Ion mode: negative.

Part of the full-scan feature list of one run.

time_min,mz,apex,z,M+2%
4.38,112.989,6.1e0,-,-
4.40,523.227,6.5e1,-,-
4.40,480.102,5.3e1,-,-
4.40,481.051,7.1e0,-,-
4.41,697.210,5.1e1,-,-
4.41,476.184,3.3e1,-,-
4.41,622.138,1.6e1,-,-
4.41,101.024,8.1e0,-,-
4.41,611.199,2.7e1,-,-
4.41,593.168,2.6e1,-,-
4.41,159.896,5.1e0,-,-
4.42,183.013,1.9e1,-,-
4.42,162.988,1.3e1,-,-
4.42,492.103,9.7e0,-,-
4.42,218.884,6.0e0,-,-
4.44,359.156,5.9e1,-,-
4.44,777.271,4.6e1,-,-
4.44,620.120,4.2e1,-,-
4.44,581.194,3.8e1,-,-
4.44,223.068,2.0e1,-,-
4.44,134.990,1.8e1,-,-
4.44,680.116,1.7e1,-,-
4.44,206.977,1.5e1,-,-
4.44,779.291,7.1e0,-,-
4.45,103.923,1.5e1,-,-
4.45,262.862,1.1e1,-,-
4.46,740.235,2.2e1,-,-
4.46,146.947,1.2e1,-,-
4.46,115.920,9.9e0,-,-
4.46,570.121,8.2e0,-,-
4.47,162.900,7.1e0,-,-
4.47,100.937,5.8e0,-,-
4.47,829.319,4.5e1,-,-
4.47,617.265,3.6e1,-,-
4.47,850.254,1.6e1,-,-
4.47,831.310,1.0e1,-,-
4.48,761.276,5.5e0,-,-
4.50,609.146,2.8e1,-,-
4.51,777.253,2.6e1,-,-
4.52,778.271,1.4e1,-,-
4.52,183.024,1.4e1,-,-
4.52,223.104,5.0e1,-,-
4.52,532.993,4.6e1,-,-
4.52,1026.301,4.4e1,-,-
4.52,529.984,3.9e1,-,-
4.52,152.900,3.2e1,-,-
4.52,600.116,2.1e1,-,-
4.52,115.924,1.3e1,-,-
4.52,128.938,1.2e1,-,-
4.52,1030.267,1.1e1,-,-
4.52,135.972,9.5e0,-,-
4.53,525.063,6.0e1,-,-
4.53,573.991,2.5e1,-,-
4.53,344.911,1.6e1,-,-
4.53,284.887,1.1e1,-,-
4.54,525.051,5.0e1,-,-
4.54,463.051,2.8e1,-,-
4.54,533.989,1.2e1,-,-
4.55,739.210,6.4e1,-,-
4.55,492.097,1.3e1,-,-
4.55,583.182,1.0e1,-,-
4.57,581.194,4.1e1,-,-
4.58,487.121,3.3e1,-,-
4.58,183.019,1.6e1,-,-
4.58,189.065,1.4e1,-,-
4.58,615.231,7.1e0,-,-
4.60,777.276,2.3e1,-,-
4.61,630.077,5.9e1,-,-
4.61,729.053,3.1e1,-,-
4.61,646.159,2.2e1,-,-
4.61,206.976,1.1e1,-,-
4.62,116.932,6.2e1,-,-
4.62,579.015,2.8e1,-,-
4.62,861.320,2.8e1,-,-
4.62,631.064,2.6e1,-,-
4.62,720.097,2.4e1,-,-
4.62,672.075,2.2e1,-,-
4.62,580.324,1.7e1,-,-
4.63,681.085,3.2e1,-,-
4.63,793.019,2.9e1,-,-
4.63,666.065,2.0e1,-,-
4.64,975.378,5.6e1,1,-
4.64,777.270,2.8e1,-,-
4.65,959.385,5.4e1,-,-
4.66,618.115,3.2e1,-,-
4.67,427.203,5.2e1,-,-
4.67,570.099,1.8e1,-,-
4.67,103.927,1.2e1,-,-
4.67,173.873,1.1e1,-,-
4.68,635.273,1.3e1,-,-
4.69,474.154,3.3e1,-,-
4.69,795.305,1.3e1,-,-
4.69,653.223,8.1e0,-,-
4.69,760.265,8.1e0,-,-
4.69,607.170,5.8e1,1,-
4.69,642.230,8.1e0,-,-
4.70,847.270,5.1e0,-,-
4.71,178.980,8.1e0,-,-
4.72,1003.364,6.6e0,-,-
4.73,369.034,2.3e1,-,-
4.73,779.277,1.0e1,-,-
4.74,101.029,1.3e1,-,-
4.74,479.063,1.0e1,-,-
4.74,969.355,5.1e0,-,-
4.74,161.051,3.7e1,-,-
4.74,570.953,1.6e1,-,-
4.74,556.230,1.2e1,-,-
4.74,145.933,1.2e1,-,-
4.75,243.127,2.4e1,-,-
4.75,405.190,1.5e1,-,-
4.75,206.980,1.4e1,-,-
4.77,235.104,3.9e1,-,-
4.77,816.214,1.6e1,-,-
4.77,352.858,7.1e0,-,-
4.77,100.934,6.1e0,-,-
4.79,474.150,3.4e1,-,-
4.79,207.016,2.6e1,-,-
4.79,478.063,7.5e0,-,-
4.79,855.351,3.2e1,-,-
4.79,807.290,2.3e1,-,-
4.80,562.071,5.0e1,-,-
4.80,354.121,2.2e1,-,-
4.80,603.126,1.8e1,-,-
4.80,907.330,1.4e1,-,-
4.80,808.283,1.2e1,-,-
4.81,341.109,5.8e1,-,-
4.81,602.142,3.5e1,-,-
4.81,134.992,1.8e1,-,-
4.83,602.129,3.6e1,-,-
4.83,666.176,1.6e1,-,-
4.83,162.992,1.3e1,-,-
4.83,754.241,1.2e1,-,-
4.84,1376.372,3.3e1,1,-
4.84,118.993,9.1e0,-,-
4.85,680.178,6.1e0,-,-
4.85,665.169,4.8e1,-,-
4.85,307.189,1.6e1,-,-
4.86,761.265,1.8e1,-,-
4.87,965.346,4.8e1,-,-
4.87,966.327,2.5e1,-,-
4.89,505.142,5.3e1,-,-
4.90,719.107,4.1e1,-,-
4.90,769.055,2.3e1,-,-
4.90,835.016,1.9e1,-,-
4.90,193.056,5.9e1,-,-
4.90,712.154,4.5e1,-,-
4.90,808.328,4.3e1,-,-
4.90,804.036,2.7e1,-,-
4.90,807.035,2.5e1,-,-
4.90,809.318,2.0e1,-,-
4.90,1129.073,1.9e1,-,-
4.90,845.023,1.3e1,-,-
4.90,100.939,1.0e1,-,-
4.91,207.037,5.0e1,-,-
4.91,224.325,4.6e1,-,-
4.91,437.013,4.4e1,-,-
4.91,1094.159,3.4e1,-,-
4.91,151.043,3.3e1,-,-
4.91,744.113,2.5e1,-,-
4.91,115.926,2.4e1,-,-
4.91,1069.136,2.2e1,-,-
4.91,135.051,2.1e1,-,-
4.91,255.059,1.7e1,-,-
4.91,1066.207,1.7e1,-,-
4.91,678.470,1.7e1,-,-
4.91,779.062,1.6e1,-,-
4.92,1041.185,5.4e1,-,-
4.92,764.055,5.0e1,1,-
4.92,699.118,3.8e1,-,-
4.92,206.100,2.2e1,-,-
4.92,152.052,1.9e1,-,-
4.92,121.033,1.9e1,-,-
4.92,490.971,1.9e1,-,-
4.92,195.030,1.7e1,-,-
4.92,577.136,1.1e1,-,-
4.93,1126.077,4.7e1,-,-
4.93,1096.128,3.2e1,-,-
4.93,849.006,2.8e1,-,-
4.93,226.080,2.4e1,-,-
4.93,183.019,1.5e1,-,-
4.94,455.048,6.4e1,-,-
4.94,116.931,6.4e1,-,-
4.94,489.956,2.6e1,-,-
4.94,433.117,2.4e1,-,-
4.94,700.137,2.3e1,-,-
4.94,579.150,2.2e1,-,-
4.94,397.018,2.1e1,-,-
4.94,153.061,1.9e1,-,-
4.95,351.159,5.2e1,-,-
4.95,307.174,3.6e1,-,-
4.95,482.007,3.5e1,-,-
4.95,465.941,2.6e1,-,-
4.95,770.042,2.1e1,-,-
4.95,831.008,1.9e1,-,-
4.95,487.973,1.7e1,-,-
4.96,467.173,6.4e1,-,-
4.96,537.323,1.8e1,-,-
4.96,102.951,1.5e1,-,-
4.96,482.988,1.5e1,-,-
4.97,873.270,1.5e1,-,-
4.98,785.997,3.6e1,-,-
4.98,402.139,2.5e1,-,-
4.98,188.955,1.1e1,-,-
4.98,828.017,1.0e1,-,-
4.99,717.088,6.1e1,-,-
4.99,143.956,4.8e1,-,-
4.99,728.075,4.7e1,-,-
4.99,134.022,4.4e1,-,-
4.99,392.996,4.2e1,-,-
4.99,338.068,3.7e1,-,-
4.99,463.947,3.0e1,-,-
4.99,441.001,2.4e1,-,-
4.99,787.991,2.1e1,1,-
4.99,739.064,1.7e1,-,-
5.00,178.068,5.7e1,-,-
5.00,420.998,5.3e1,-,-
5.00,231.937,4.3e1,-,-
5.00,134.020,3.3e1,-,-
5.00,422.994,3.1e1,-,-
5.00,385.159,2.1e1,-,-
5.00,207.031,2.1e1,-,-
5.00,379.040,1.7e1,-,-
5.00,482.016,1.5e1,-,-
5.00,433.110,1.5e1,-,-
5.00,841.334,8.1e0,-,-
5.01,349.010,3.4e1,-,-
5.01,116.008,2.1e1,-,-
5.01,788.986,1.3e1,-,-
5.01,960.339,1.0e1,-,-
5.01,563.126,8.2e0,-,-
5.01,480.082,1.0e1,-,-
5.01,858.255,8.1e0,-,-
5.02,469.204,1.7e1,-,-
5.02,831.008,1.5e1,-,-
5.04,729.243,2.7e1,-,-
5.04,537.333,2.2e1,-,-
5.05,137.013,5.0e1,-,-
5.05,539.348,8.6e0,-,-
5.06,100.938,1.0e1,-,-
5.07,517.133,2.5e1,-,-
5.07,839.285,8.5e0,-,-
5.07,102.952,2.3e1,-,-
5.07,484.000,1.8e1,-,-
5.07,456.020,1.3e1,-,-
5.08,633.247,1.8e1,-,-
5.08,146.939,1.4e1,-,-
5.09,389.130,3.1e1,-,-
5.09,115.005,1.7e1,-,-
5.09,134.988,1.4e1,-,-
5.09,449.156,6.1e0,-,-
5.10,764.298,6.1e0,-,-
5.11,119.052,6.0e1,-,-
5.12,163.039,2.5e1,-,-
5.12,103.922,1.3e1,-,-
5.14,656.111,5.9e1,-,-
5.14,427.203,5.5e1,-,-
5.14,658.123,1.9e1,-,-
5.14,205.133,1.9e1,-,-
5.14,599.143,1.4e1,-,-
5.14,173.876,8.9e0,-,-
5.14,100.937,7.1e0,-,-
5.15,161.057,6.1e0,-,-
5.16,955.359,9.1e0,-,-
5.17,535.319,4.3e1,-,-
5.17,764.262,1.2e1,-,-
5.18,162.985,1.5e1,-,-
5.18,539.357,1.2e1,-,-
5.18,183.021,1.2e1,-,-
5.18,732.051,1.0e1,-,-
5.18,315.144,9.1e0,-,-
5.19,665.140,8.9e0,-,-
5.19,688.139,6.1e0,-,-
5.20,371.117,3.7e1,-,-
5.20,582.072,2.0e1,-,-
5.20,189.022,1.5e1,-,-
5.20,134.992,1.0e1,-,-
5.21,533.177,6.6e1,-,-
5.21,341.109,1.5e1,-,-
5.21,218.874,1.2e1,-,-
5.21,178.982,9.1e0,-,-
5.21,518.155,8.1e0,-,-
5.21,101.943,5.6e0,-,-
5.22,353.108,6.2e1,-,-
5.23,823.334,1.7e1,-,-
5.23,779.295,5.1e0,-,-
5.24,137.013,4.6e1,-,-
5.24,102.951,2.8e1,-,-
5.24,146.940,1.3e1,-,-
5.24,536.315,1.1e1,-,-
5.24,118.995,9.7e0,-,-
5.25,429.180,1.9e1,-,-
5.25,115.924,1.4e1,-,-
5.26,121.033,2.7e1,-,-
5.26,823.308,2.5e1,1,-
5.26,763.259,1.9e1,-,-
5.26,115.009,1.1e1,-,-
5.27,673.260,1.4e1,-,-
5.28,502.170,4.1e1,-,-
5.29,207.034,2.3e1,-,-
5.29,117.935,1.2e1,-,-
5.29,537.333,2.8e1,-,-
5.29,133.015,2.1e1,-,-
5.29,152.903,1.5e1,-,-
5.29,162.990,1.1e1,-,-
5.30,577.019,4.1e1,-,-
5.30,173.875,1.1e1,-,-
5.31,482.090,2.9e1,-,-
5.32,179.110,1.5e1,-,-
5.32,173.879,9.6e0,-,-
5.33,835.227,1.4e1,-,-
5.33,701.078,7.1e0,-,-
5.33,115.003,6.1e0,-,-
5.34,535.144,2.3e1,-,-
5.34,658.122,1.9e1,-,-
5.34,103.920,1.0e1,-,-
5.34,223.068,4.3e1,-,-
5.34,415.200,3.4e1,-,-
5.34,876.269,1.9e1,-,-
5.34,440.176,1.8e1,-,-
5.34,637.323,1.0e1,-,-
5.34,772.109,8.1e0,-,-
5.34,921.267,7.1e0,-,-
5.35,439.163,6.3e1,-,-
5.35,514.118,3.0e1,-,-
5.35,856.347,1.5e1,-,-
5.35,146.938,1.3e1,-,-
5.35,779.299,1.1e1,-,-
5.36,535.311,4.1e1,-,-
5.36,761.267,2.6e1,-,-
5.36,762.251,1.4e1,-,-
5.36,262.862,1.3e1,-,-
5.36,162.989,1.3e1,-,-
5.37,602.215,1.2e1,-,-
5.37,902.274,8.1e0,-,-
5.37,112.990,8.1e0,-,-
5.38,469.171,2.8e1,-,-
5.38,874.232,1.0e1,-,-
5.38,416.202,9.5e0,-,-
5.38,145.928,8.1e0,-,-
5.39,103.925,1.3e1,-,-
5.40,223.096,5.6e1,-,-
5.40,146.942,1.6e1,-,-
5.40,178.985,1.3e1,-,-
5.40,807.335,7.1e0,-,-
5.41,179.113,4.7e1,-,-
5.41,799.211,2.9e1,-,-
5.42,385.153,5.9e1,-,-
5.42,599.084,3.0e1,-,-
5.42,699.282,1.9e1,-,-
5.42,135.120,1.4e1,-,-
5.43,419.096,5.8e1,-,-
5.43,183.020,1.5e1,-,-
5.44,485.072,1.4e1,-,-
5.44,811.285,1.2e1,-,-
5.44,464.102,1.0e1,-,-
5.45,115.923,2.3e1,-,-
5.45,455.116,1.5e1,-,-
5.45,162.985,1.3e1,-,-
5.45,678.138,2.7e1,-,-
5.45,145.939,1.2e1,-,-
5.45,611.123,1.1e1,-,-
5.45,612.136,7.9e0,-,-
5.46,223.061,1.8e1,-,-
5.46,731.052,1.3e1,-,-
5.46,549.274,8.4e0,-,-
5.47,134.992,1.2e1,-,-
5.47,621.357,1.0e1,-,-
5.47,661.263,7.1e0,-,-
5.48,102.952,3.1e1,-,-
5.48,178.984,9.1e0,-,-
5.49,760.261,2.0e1,-,-
5.49,133.013,1.2e1,-,-
5.50,117.932,1.2e1,-,-
5.51,206.978,2.1e1,-,-
5.52,115.924,2.5e1,-,-
5.52,221.125,9.1e0,-,-
5.53,502.168,1.0e1,-,-
5.54,537.317,1.7e1,-,-
5.54,223.096,1.7e1,-,-
5.54,419.137,1.0e1,-,-
5.54,855.336,9.3e0,-,-
5.55,535.313,4.5e1,-,-
5.55,146.944,1.4e1,-,-
5.55,469.169,1.3e1,-,-
5.55,851.341,9.2e0,-,-
5.55,101.945,9.1e0,-,-
5.56,100.937,1.5e1,-,-
5.56,779.276,1.2e1,-,-
5.56,869.274,9.2e0,-,-
5.56,173.880,1.3e1,-,-
5.56,621.371,8.1e0,-,-
5.58,677.150,4.7e1,-,-
5.58,757.244,3.6e1,-,-
5.59,223.064,1.7e1,-,-
5.60,133.017,1.5e1,-,-
5.60,100.935,1.3e1,-,-
5.60,134.990,1.3e1,-,-
5.60,307.858,4.1e0,-,-
5.62,519.320,2.2e1,-,-
5.62,103.926,1.7e1,-,-
